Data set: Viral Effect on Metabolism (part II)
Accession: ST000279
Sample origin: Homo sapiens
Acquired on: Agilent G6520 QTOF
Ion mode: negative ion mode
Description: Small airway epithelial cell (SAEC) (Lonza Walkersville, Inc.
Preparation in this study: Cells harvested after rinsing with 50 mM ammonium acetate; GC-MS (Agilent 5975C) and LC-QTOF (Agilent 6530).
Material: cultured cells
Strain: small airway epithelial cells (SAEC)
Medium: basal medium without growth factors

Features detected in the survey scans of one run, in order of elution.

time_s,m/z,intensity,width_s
1611,303.218,1.3e3,24
1611,665.337,1.2e3,63
1611,1120.027,1.2e3,4
1611,514.290,1.2e3,6
1611,211.067,1.2e3,18
1612,448.269,3.2e3,109
1612,608.383,2.6e3,96
1612,389.269,1.8e3,25
1612,431.271,1.5e3,23
1612,513.284,1.5e3,40
1612,299.223,1.3e3,11
1612,155.061,1.2e3,64
1613,347.212,2.9e3,68
1613,490.305,2.2e3,28
1613,232.179,2.0e3,41
1613,474.284,2.0e3,30
1613,517.283,1.9e3,18
1613,600.378,1.9e3,45
1613,584.334,1.7e3,21
1613,538.325,1.7e3,55
1613,593.335,1.6e3,23
1613,511.296,1.6e3,9
1613,263.038,1.5e3,8
1613,756.457,1.4e3,105
1613,444.254,1.3e3,17
1613,589.364,1.3e3,35
1613,501.266,1.2e3,12
1613,548.291,1.2e3,47
1613,626.378,1.1e3,25
1614,475.301,2.9e3,105
1614,304.171,2.8e3,86
1614,418.254,2.3e3,85
1614,369.103,1.9e3,81
1614,1120.132,1.7e3,11
1614,236.177,1.7e3,30
1614,502.255,1.2e3,7
1614,661.368,1.1e3,53
1615,489.293,3.0e3,67
1615,499.281,2.5e3,32
1615,419.273,2.4e3,37
